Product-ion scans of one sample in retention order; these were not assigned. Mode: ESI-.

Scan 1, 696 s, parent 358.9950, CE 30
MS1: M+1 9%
strong (>30%): 254.9863
medium (5-30%): 278.9886 274.9903
weak (<5%): 314.0266 298.9967

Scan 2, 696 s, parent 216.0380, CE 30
strong (>30%): 216.0386
medium (5-30%): 199.0224 197.0032 171.0303 87.0052 86.0086
weak (<5%): 194.9862 176.9971 166.9917 152.9959 130.0167 128.9948 116.9669 85.0125 83.0868

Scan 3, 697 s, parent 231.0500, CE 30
strong (>30%): 231.0513
medium (5-30%): 210.9993 190.9915 182.9856 101.0036 99.9243 86.0093
weak (<5%): 186.8758 170.9857 137.9729 116.9946 115.9194 68.9943

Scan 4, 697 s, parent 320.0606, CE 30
strong (>30%): 302.0505 278.9886 260.9957 240.9882 236.9969 232.9824 216.9905 214.9943 197.0032 189.0364 188.0394 175.0190 174.0243
medium (5-30%): 254.9865 238.9923 234.9990 219.0054 131.0123

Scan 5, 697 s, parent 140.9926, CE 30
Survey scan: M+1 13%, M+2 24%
strong (>30%): 99.3114 92.6799 69.9754 58.7869 51.8576 50.5285

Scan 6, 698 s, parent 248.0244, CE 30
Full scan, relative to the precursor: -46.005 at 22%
strong (>30%): 228.9901 219.0266 218.0310 203.0147 202.0197 175.0191 174.0221
medium (5-30%): 226.9926 217.0329 209.0018 206.9875 201.0213 176.9971 173.0270 131.0122 130.0154 115.0190 70.0538

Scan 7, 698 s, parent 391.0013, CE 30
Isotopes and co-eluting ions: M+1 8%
strong (>30%): 286.9933 266.9874
medium (5-30%): 216.9874
weak (<5%): 290.9868 246.0375

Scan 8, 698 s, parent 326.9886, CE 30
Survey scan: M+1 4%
strong (>30%): 266.9865 242.9873
medium (5-30%): 307.0052 286.9935 246.9994 223.0002 216.9905
weak (<5%): 168.9888 152.0010

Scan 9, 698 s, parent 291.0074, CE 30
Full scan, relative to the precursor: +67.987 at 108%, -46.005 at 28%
strong (>30%): 270.9749 207.0042 204.9881 186.9970 145.0285 131.0124 130.0155
medium (5-30%): 263.2903 261.0397 250.9943 245.0267 243.0308 230.9883 218.0311 217.0359 210.9993 166.9917 129.0199

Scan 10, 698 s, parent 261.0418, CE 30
strong (>30%): 131.0123 130.0166
medium (5-30%): 261.0432 244.0289 243.0305 218.0308 217.0328 129.0198

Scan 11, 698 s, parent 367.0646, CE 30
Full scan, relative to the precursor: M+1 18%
strong (>30%): 367.0656
medium (5-30%): 352.0412 306.9796 243.0057 223.0002
weak (<5%): 353.0458 346.9902 286.9935 282.9779 266.9880 263.0150 246.9810 225.1990 219.0054 216.9874 198.9984 113.0772 101.0971

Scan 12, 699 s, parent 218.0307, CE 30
strong (>30%): 218.0311
medium (5-30%): 87.0052
weak (<5%): 201.0158 200.0203 198.9984 178.9927 173.0243 172.0273 144.0314 131.0123 130.0153 86.0086

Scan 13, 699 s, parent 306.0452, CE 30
strong (>30%): 288.0331 175.0192 174.0241
medium (5-30%): 289.0325 287.0382 266.9870 264.9924 263.0352 262.0385 246.9994 244.9825 244.0259 220.9830 218.0311 216.9904 173.0268 131.0122 130.0164

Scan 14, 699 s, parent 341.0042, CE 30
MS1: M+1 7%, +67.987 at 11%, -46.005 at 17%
strong (>30%): 257.0032 236.9966 216.9901
medium (5-30%): 300.9927 280.9838 277.0102 260.9757 252.9900 240.9882 238.0002 232.9824
weak (<5%): 320.9967 254.9865

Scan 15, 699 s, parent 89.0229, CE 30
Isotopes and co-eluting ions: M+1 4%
strong (>30%): 89.0233
medium (5-30%): 71.0123 60.9915
weak (<5%): 84.2372 69.4186 53.0971

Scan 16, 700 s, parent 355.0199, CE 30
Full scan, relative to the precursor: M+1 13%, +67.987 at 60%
strong (>30%): 251.0099 231.0053 210.9992 204.9881
medium (5-30%): 335.0813 314.9895 294.9821 274.9925 270.9797 266.9880 254.9904 242.9877 232.0106 158.0240 64.0349
weak (<5%): 220.7900 202.0662 161.1756

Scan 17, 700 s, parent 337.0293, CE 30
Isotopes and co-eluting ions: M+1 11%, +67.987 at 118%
strong (>30%): 296.9962 256.9812 252.9901 232.9830 213.0132
medium (5-30%): 316.9818 276.9884 272.9964 248.9960 236.9969 235.9862 228.9901 216.9905 204.9881 193.0077 188.8787 120.0440 51.0040

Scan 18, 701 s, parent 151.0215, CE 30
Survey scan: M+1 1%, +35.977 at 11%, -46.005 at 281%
strong (>30%): 131.0123 105.0157 70.0221
medium (5-30%): 151.0175 139.0709 104.0196 63.9130

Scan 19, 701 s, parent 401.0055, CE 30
strong (>30%): 383.0374 296.9962 276.9919 256.9823 248.9960 237.0142
medium (5-30%): 384.0348 340.9875 228.9901 219.9677 210.9993

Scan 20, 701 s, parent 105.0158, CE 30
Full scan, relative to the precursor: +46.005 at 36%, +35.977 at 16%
strong (>30%): 91.6710 72.7427 71.4405 68.6612 62.8024 62.6911

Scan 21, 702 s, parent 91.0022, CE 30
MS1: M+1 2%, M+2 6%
strong (>30%): 70.9731 62.4255

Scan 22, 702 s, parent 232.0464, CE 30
strong (>30%): 232.0475
medium (5-30%): 210.9993 102.0036 87.0052
weak (<5%): 213.0137 204.9881 192.9899 190.9915 182.9855 173.0011 169.0075 166.9917 164.9957 116.9946 115.9194 101.0036 99.9243 86.0085

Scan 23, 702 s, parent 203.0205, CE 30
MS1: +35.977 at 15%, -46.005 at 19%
strong (>30%): 158.0108 157.0152
medium (5-30%): 130.0153 129.0198

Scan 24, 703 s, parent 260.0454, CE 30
strong (>30%): 130.0167 129.0198
medium (5-30%): 260.0460 243.0305 242.0347 218.0310 217.0327 216.0386 131.0123
weak (<5%): 128.0236

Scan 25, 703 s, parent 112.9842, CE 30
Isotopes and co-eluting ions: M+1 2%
strong (>30%): 68.9943
medium (5-30%): 71.2598
weak (<5%): 112.9837

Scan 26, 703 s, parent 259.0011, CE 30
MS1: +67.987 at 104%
strong (>30%): 174.9974 130.0154 129.0199
medium (5-30%): 258.9995 242.0356 241.0379 238.9930 219.0054 217.0337 216.0387 195.0043 192.9876 154.9917 142.9910 131.0123 128.0236
weak (<5%): 215.0421 198.9984

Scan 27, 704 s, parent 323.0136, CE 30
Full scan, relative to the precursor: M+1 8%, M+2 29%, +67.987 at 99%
strong (>30%): 282.9779 262.9948 242.9877 219.0061 216.9874 198.9986
medium (5-30%): 254.9865 239.0134 238.0280 222.9813 192.9899 191.8960 189.7856 189.2362 178.9905 78.9574

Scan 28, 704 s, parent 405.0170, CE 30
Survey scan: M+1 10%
strong (>30%): 281.0020 260.9952 240.9880
medium (5-30%): 360.9141 304.9845 301.0075 284.9796 254.9865 51.0437

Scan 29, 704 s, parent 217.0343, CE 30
strong (>30%): 217.0329
medium (5-30%): 87.0052 86.0086
weak (<5%): 200.0192 199.0223 197.0032 172.0271 171.0303 145.0285 144.0314 130.0153 85.0125

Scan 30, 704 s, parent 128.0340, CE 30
strong (>30%): 128.0344 81.3948 71.2119 66.5803

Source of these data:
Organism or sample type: Homo sapiens
Instrument: Agilent 6545 QTOF
Genotype: KDM2B knockdown (shKDM2B)
Material: breast cancer cells
Extract: 80% methanol
Strain: MDA-MB-231
Sample: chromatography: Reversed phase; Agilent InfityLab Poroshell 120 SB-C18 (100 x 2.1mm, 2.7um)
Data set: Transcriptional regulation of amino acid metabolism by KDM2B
